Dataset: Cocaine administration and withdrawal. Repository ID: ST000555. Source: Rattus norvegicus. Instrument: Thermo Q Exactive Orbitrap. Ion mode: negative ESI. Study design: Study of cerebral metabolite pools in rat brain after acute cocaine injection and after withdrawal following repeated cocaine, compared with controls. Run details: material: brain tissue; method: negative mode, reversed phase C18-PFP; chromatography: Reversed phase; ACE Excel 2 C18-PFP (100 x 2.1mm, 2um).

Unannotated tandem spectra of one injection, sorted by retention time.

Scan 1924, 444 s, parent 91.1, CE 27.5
59.0:4 71.0:5 89.0:5 91.0:100

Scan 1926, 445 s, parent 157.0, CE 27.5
85.0:1 86.9:1 95.0:1 99.1:1 111.1:2 112.0:1 113.0:7 117.1:1 128.0:1 128.8:2 137.8:1 139.0:8 139.9:1 157.1:100

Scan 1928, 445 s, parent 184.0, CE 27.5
57.2:12 68.9:7 83.1:13 89.0:54 93.1:11 99.0:7 101.2:6 109.0:30 111.1:6 112.1:6 113.0:6 123.0:17 124.8:12 126.8:8 139.1:100 140.0:15 140.9:17 152.9:16 157.0:6 165.0:91 166.2:10 166.9:10

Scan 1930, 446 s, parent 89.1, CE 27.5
87.9:12 89.0:100

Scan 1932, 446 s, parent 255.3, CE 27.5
97.2:5 143.0:3 181.2:3 182.1:4 202.0:3 211.0:9 212.1:5 213.0:6 216.7:2 219.1:4 225.2:2 232.6:3 236.4:22 237.1:100 238.1:14 246.2:22 255.2:38

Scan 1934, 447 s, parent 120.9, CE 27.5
76.1:1 77.0:4 93.1:1 100.9:1 121.0:100

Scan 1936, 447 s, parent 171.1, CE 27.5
74.8:2 76.0:2 97.1:2 99.0:4 101.3:2 112.4:1 113.0:2 114.9:1 124.0:2 125.1:7 126.2:7 127.2:36 128.1:2 138.0:3 140.6:2 142.0:2 143.0:7 150.9:2 152.0:2 153.0:15 154.1:2 171.1:100

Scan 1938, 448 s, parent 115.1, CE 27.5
70.9:2 87.1:1 96.9:1 115.1:100

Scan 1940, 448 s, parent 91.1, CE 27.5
59.0:5 71.0:8 89.0:4 91.0:100

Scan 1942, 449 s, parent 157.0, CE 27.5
111.1:2 112.9:5 126.8:1 127.9:2 129.9:1 138.0:1 139.0:5 157.0:100

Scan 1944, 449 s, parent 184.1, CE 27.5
73.0:6 89.0:32 93.2:11 97.1:13 100.9:13 108.9:19 122.9:6 125.0:11 139.1:86 140.2:5 141.0:20 152.8:4 154.0:3 155.1:5 157.2:3 162.6:3 165.1:100 166.1:8 167.5:4 168.9:3

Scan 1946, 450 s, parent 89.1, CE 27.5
87.9:10 88.9:100

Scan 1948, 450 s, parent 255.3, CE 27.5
83.0:6 100.9:4 157.2:4 182.9:3 192.0:3 193.0:4 195.2:4 199.1:5 211.0:10 212.0:3 218.1:6 224.3:4 226.1:4 232.8:6 233.9:4 235.9:19 236.9:100 237.7:9 238.3:7 245.9:23 247.1:4 255.3:58
